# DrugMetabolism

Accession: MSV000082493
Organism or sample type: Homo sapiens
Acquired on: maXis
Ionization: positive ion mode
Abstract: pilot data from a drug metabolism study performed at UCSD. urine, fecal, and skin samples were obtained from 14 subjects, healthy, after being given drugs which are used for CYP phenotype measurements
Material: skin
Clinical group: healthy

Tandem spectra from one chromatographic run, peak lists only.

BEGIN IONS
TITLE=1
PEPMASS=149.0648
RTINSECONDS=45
105.030 100
131.996 22
134.039 19
97.965 17
107.085 17
END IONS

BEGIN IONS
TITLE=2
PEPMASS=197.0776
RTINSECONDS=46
197.077 100
177.022 11
172.959 11
119.081 9
111.124 8
174.976 8
135.086 7
143.968 7
128.049 7
150.983 7
167.960 7
84.954 6
131.945 6
162.021 6
165.056 6
125.960 6
168.862 6
154.927 5
190.960 5
149.958 5
126.950 4
END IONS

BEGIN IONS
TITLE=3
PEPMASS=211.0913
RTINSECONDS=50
149.054 100
105.030 24
175.040 8
193.160 8
99.078 7
128.036 7
192.064 7
123.039 7
150.064 7
199.999 7
209.156 7
186.914 6
END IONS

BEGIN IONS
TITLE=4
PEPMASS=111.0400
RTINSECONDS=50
111.040 100
93.016 9
96.004 7
98.943 6
83.043 5
END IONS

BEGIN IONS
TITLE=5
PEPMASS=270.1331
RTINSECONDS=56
165.051 100
270.134 93
132.099 40
133.101 9
121.023 9
211.091 7
175.084 7
136.916 7
114.088 6
121.059 6
105.018 6
216.071 5
246.978 5
153.029 4
177.007 4
182.976 4
268.165 4
245.997 4
248.108 4
151.112 4
167.021 4
181.028 4
169.081 4
179.018 4
233.174 4
END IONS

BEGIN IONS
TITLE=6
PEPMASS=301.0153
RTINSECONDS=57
221.058 100
186.090 30
185.077 17
223.049 16
156.997 10
224.062 10
219.048 7
182.028 6
133.084 6
138.057 6
163.076 6
169.017 6
262.061 6
138.974 5
97.095 5
177.114 5
236.065 5
256.010 5
274.067 5
124.040 5
117.062 5
187.093 4
274.922 4
220.053 4
267.158 4
END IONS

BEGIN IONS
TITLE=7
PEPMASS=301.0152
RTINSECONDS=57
221.058 100
222.061 14
223.052 11
301.017 11
186.088 9
185.083 8
204.036 5
172.985 4
209.073 4
239.130 3
141.945 3
187.093 3
202.995 3
145.088 3
177.029 3
157.080 3
208.974 3
211.042 3
101.051 2
126.962 2
156.064 2
163.017 2
238.997 2
257.013 2
END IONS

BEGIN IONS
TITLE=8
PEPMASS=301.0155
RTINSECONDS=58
221.058 100
223.053 31
186.088 20
301.017 18
222.062 12
185.078 10
157.079 6
221.019 4
204.027 3
199.024 3
213.047 3
168.055 3
264.076 2
220.870 2
261.051 2
236.272 2
277.998 2
END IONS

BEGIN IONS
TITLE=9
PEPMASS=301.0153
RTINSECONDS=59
221.058 100
186.085 18
157.080 12
223.057 11
185.079 8
301.016 7
222.057 6
204.034 3
211.032 3
187.092 3
219.045 2
186.052 2
245.066 2
END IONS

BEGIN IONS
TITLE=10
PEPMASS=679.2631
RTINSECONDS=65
365.135 100
337.105 52
366.136 38
338.110 17
553.467 9
490.902 8
258.951 7
612.675 7
526.879 7
373.124 7
367.180 6
439.480 6
483.130 6
569.010 6
424.905 6
498.105 6
520.951 6
538.634 5
565.154 5
391.268 5
486.704 5
546.954 5
576.330 5
243.090 5
579.779 5
365.079 4
557.910 4
427.137 4
445.119 4
505.896 4
END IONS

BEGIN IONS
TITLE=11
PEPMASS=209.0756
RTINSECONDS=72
209.078 100
149.055 52
105.031 28
113.958 14
175.106 12
186.961 10
181.016 9
177.058 9
144.976 7
141.161 7
172.075 6
121.077 6
194.011 6
162.969 5
192.078 5
END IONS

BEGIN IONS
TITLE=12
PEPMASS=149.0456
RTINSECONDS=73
105.030 100
137.056 25
129.957 18
END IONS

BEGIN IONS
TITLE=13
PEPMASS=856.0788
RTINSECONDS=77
233.078 100
235.056 44
644.008 24
234.083 12
236.067 12
740.484 8
432.008 8
177.012 7
384.022 7
191.052 6
533.297 6
599.008 6
556.381 5
503.421 5
705.829 5
237.105 5
269.036 5
573.071 5
729.725 5
502.986 5
515.944 5
714.049 4
520.499 4
786.606 4
124.032 4
235.773 4
524.940 4
576.918 4
676.841 4
766.757 4
END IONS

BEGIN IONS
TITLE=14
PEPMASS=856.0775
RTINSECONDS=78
235.056 100
233.076 49
644.014 40
236.057 11
234.081 11
237.058 5
435.702 5
656.467 5
806.087 4
401.901 4
402.941 4
533.336 4
547.064 4
596.460 3
571.215 3
641.789 3
700.836 3
255.015 3
337.087 3
526.951 3
581.946 3
548.052 3
235.019 2
624.644 2
718.886 2
804.161 2
524.108 2
692.849 2
END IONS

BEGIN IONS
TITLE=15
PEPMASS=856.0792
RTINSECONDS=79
644.015 100
235.057 99
233.079 46
698.530 13
236.054 11
239.080 11
249.124 11
703.939 11
630.138 10
682.285 10
574.006 9
663.888 9
503.412 8
637.065 8
645.018 8
616.793 7
712.909 7
726.269 7
818.648 7
486.103 7
576.834 7
234.079 7
699.429 7
725.352 7
659.918 6
835.000 6
712.005 6
497.059 5
537.654 5
588.676 5
758.832 5
END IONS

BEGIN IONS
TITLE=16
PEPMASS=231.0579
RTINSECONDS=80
197.010 100
177.056 67
163.956 59
105.028 50
189.095 50
203.977 50
84.956 46
194.972 43
208.982 43
206.959 41
160.985 35
END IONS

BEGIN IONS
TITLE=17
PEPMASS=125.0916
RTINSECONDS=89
125.093 100
83.043 19
84.954 15
107.073 12
83.080 5
97.021 5
100.947 5
END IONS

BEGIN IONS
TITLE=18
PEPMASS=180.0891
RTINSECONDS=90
171.085 100
180.089 99
143.104 19
125.091 19
129.036 10
166.987 9
135.053 9
151.065 9
150.046 8
123.956 8
165.047 7
138.087 6
162.071 6
153.080 6
115.007 6
126.053 5
133.090 5
133.015 4
END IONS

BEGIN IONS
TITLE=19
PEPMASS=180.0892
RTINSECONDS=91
180.089 100
171.083 95
125.092 11
162.078 7
144.063 4
172.092 4
143.087 3
135.030 3
157.072 3
118.030 3
134.970 3
106.958 3
123.051 3
159.960 3
126.094 2
128.968 2
157.971 2
107.082 2
END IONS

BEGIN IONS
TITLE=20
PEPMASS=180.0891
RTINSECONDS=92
171.082 100
180.089 75
143.101 8
162.081 6
83.079 6
144.059 6
107.076 5
140.056 4
172.893 4
151.019 4
170.931 3
161.053 3
133.055 3
141.018 3
97.096 3
109.036 3
129.972 3
115.106 3
158.904 2
END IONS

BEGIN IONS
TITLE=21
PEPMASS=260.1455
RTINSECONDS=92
180.087 100
171.082 55
143.104 30
125.093 28
162.078 18
151.045 13
235.090 12
243.027 12
175.973 8
167.981 7
187.009 7
199.090 7
165.088 7
188.987 7
216.914 7
231.032 7
232.001 7
217.068 6
218.056 6
219.931 6
242.025 6
144.103 5
83.039 5
208.009 5
216.006 5
END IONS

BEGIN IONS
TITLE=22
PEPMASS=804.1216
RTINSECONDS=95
183.097 100
644.008 18
184.099 13
622.032 6
645.016 5
337.105 5
516.444 4
400.991 4
570.925 4
383.987 4
476.910 4
446.092 3
185.098 3
421.059 3
634.028 3
646.541 3
423.132 3
776.956 3
508.815 3
599.174 3
619.858 3
538.947 3
261.077 2
378.863 2
581.024 2
662.052 2
715.768 2
759.768 2
165.077 2
657.485 2
696.801 2
712.985 2
404.094 2
467.986 2
705.966 2
712.267 2
END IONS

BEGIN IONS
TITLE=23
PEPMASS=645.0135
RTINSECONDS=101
645.014 100
337.106 48
424.867 38
439.915 35
533.951 33
329.016 32
622.032 30
477.079 28
199.059 27
334.099 27
488.035 25
494.552 24
492.887 23
550.968 23
489.049 22
572.925 22
454.391 21
523.936 21
565.062 19
584.823 19
485.936 18
486.477 18
527.085 18
558.080 18
433.069 17
447.830 17
465.136 17
END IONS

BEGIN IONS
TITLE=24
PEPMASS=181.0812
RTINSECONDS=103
159.968 100
181.085 92
141.953 42
157.973 29
131.973 18
90.944 17
113.959 16
157.043 14
173.043 13
127.049 11
89.938 10
84.952 10
139.984 9
171.083 9
99.940 8
106.934 8
108.954 8
87.944 6
END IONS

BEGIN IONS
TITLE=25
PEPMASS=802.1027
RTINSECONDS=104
181.082 100
183.099 49
644.016 22
622.057 10
182.086 9
337.110 9
513.473 8
480.946 8
458.020 6
493.027 6
460.535 6
724.950 6
165.090 5
441.948 5
520.895 5
526.017 5
600.677 5
224.123 5
506.164 5
656.158 5
181.040 5
753.942 5
602.931 4
711.529 4
180.227 4
500.935 4
502.308 4
663.005 4
677.957 4
532.935 4
645.049 4
334.812 4
442.848 4
479.297 4
611.055 4
END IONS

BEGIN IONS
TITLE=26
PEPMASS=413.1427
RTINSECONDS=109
413.144 100
149.055 38
283.024 20
371.795 11
323.219 9
220.101 9
314.019 9
315.957 9
250.080 8
316.116 8
285.172 7
251.076 6
181.048 6
243.080 6
263.118 6
387.003 6
197.076 6
213.115 6
266.995 6
334.093 6
341.079 5
376.965 5
390.949 5
365.151 5
END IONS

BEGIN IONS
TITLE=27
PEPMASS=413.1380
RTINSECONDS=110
413.142 100
225.116 14
149.051 11
150.069 9
334.096 8
215.008 8
238.995 8
200.989 7
257.089 7
266.998 7
143.103 6
269.072 6
174.982 6
225.004 6
219.013 6
323.080 5
233.079 5
261.108 5
145.047 5
283.025 5
316.993 5
209.010 4
END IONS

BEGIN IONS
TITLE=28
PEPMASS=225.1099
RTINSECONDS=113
225.109 100
192.067 13
185.969 11
154.940 11
212.982 11
209.035 9
105.031 9
204.057 8
207.181 7
215.934 7
116.006 6
137.095 6
207.100 6
159.957 6
163.117 6
147.068 6
214.932 6
218.955 6
153.956 5
END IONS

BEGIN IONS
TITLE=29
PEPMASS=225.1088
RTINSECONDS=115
225.110 100
207.098 16
97.060 9
111.081 7
154.929 7
125.091 7
156.995 7
189.129 7
100.941 6
161.121 6
81.063 6
177.939 6
184.982 6
197.023 6
209.117 6
198.010 5
END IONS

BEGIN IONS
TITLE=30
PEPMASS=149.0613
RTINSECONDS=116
149.057 100
105.031 12
132.001 4
128.016 3
112.951 2
131.086 2
END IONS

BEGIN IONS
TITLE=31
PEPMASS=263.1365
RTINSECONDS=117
261.131 100
263.136 28
205.073 8
181.045 8
205.105 8
194.091 7
110.067 7
202.949 7
237.901 6
207.053 6
139.005 5
167.069 5
END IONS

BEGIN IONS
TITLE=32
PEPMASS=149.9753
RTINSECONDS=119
105.031 100
106.025 42
129.032 40
77.030 33
122.065 30
149.978 28
138.024 27
127.001 23
133.073 23
END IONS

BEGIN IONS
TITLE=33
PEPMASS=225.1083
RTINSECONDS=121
225.110 100
209.154 18
111.078 8
212.989 7
139.069 5
155.972 5
188.078 5
109.092 4
143.065 4
151.107 4
206.076 4
136.928 4
189.026 4
161.006 3
END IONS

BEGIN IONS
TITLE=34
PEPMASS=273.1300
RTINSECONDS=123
215.087 100
273.132 79
237.136 9
202.134 9
216.087 8
151.072 8
184.068 8
157.048 8
146.971 7
184.136 7
165.969 7
262.990 7
268.933 7
143.104 6
145.079 6
230.886 6
166.084 6
257.082 6
214.998 5
255.010 5
192.132 5
187.039 5
219.062 5
END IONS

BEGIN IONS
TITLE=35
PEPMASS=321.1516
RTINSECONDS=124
321.154 100
303.139 73
149.011 9
246.983 9
101.057 8
275.069 8
273.084 8
304.086 7
301.074 6
179.095 6
280.169 6
299.031 5
319.217 5
END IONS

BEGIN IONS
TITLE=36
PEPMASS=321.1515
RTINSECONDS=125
321.153 100
303.143 34
233.103 7
223.063 5
254.052 5
304.142 5
146.973 5
167.071 4
279.070 4
190.998 4
279.228 4
233.053 4
252.078 4
253.073 4
151.064 4
258.016 4
305.139 4
250.129 4
273.099 4
123.049 4
255.887 4
291.046 4
285.064 3
291.084 3
END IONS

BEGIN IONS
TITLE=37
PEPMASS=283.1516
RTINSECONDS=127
283.149 100
129.048 14
171.003 11
246.049 9
193.086 8
227.061 8
133.082 7
225.221 7
106.039 7
237.076 7
266.104 6
223.090 6
265.994 6
183.066 6
240.006 6
202.988 5
167.067 5
281.097 5
281.133 5
265.109 5
268.770 5
269.128 4
END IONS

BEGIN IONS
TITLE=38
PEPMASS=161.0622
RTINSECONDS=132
161.063 100
139.048 14
148.057 12
135.943 5
131.973 4
95.055 3
98.074 3
106.943 3
148.951 3
END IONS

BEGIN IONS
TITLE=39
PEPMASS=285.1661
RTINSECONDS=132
285.166 100
283.141 17
143.007 13
238.058 13
243.047 12
89.055 12
105.027 11
246.047 11
274.066 11
251.135 11
221.043 10
214.027 9
248.091 9
194.083 9
202.959 9
267.120 9
218.103 9
242.063 8
239.951 8
161.014 7
210.144 7
211.101 7
227.052 7
177.112 7
241.018 7
268.162 7
181.023 7
151.099 6
262.954 6
282.994 6
179.000 6
133.082 5
END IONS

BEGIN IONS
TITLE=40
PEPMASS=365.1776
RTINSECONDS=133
365.178 100
347.170 18
348.173 4
181.044 2
101.044 2
218.054 2
219.100 2
320.048 2
324.203 2
343.056 2
252.979 2
167.153 1
223.100 1
343.880 1
351.116 1
182.951 1
301.109 1
185.115 1
201.041 1
300.063 1
321.106 1
237.074 1
262.066 1
197.062 1
255.015 1
137.062 1
167.064 1
207.062 1
233.068 1
237.121 1
243.105 1
311.127 1
362.842 1
363.043 1
239.115 1
321.136 1
END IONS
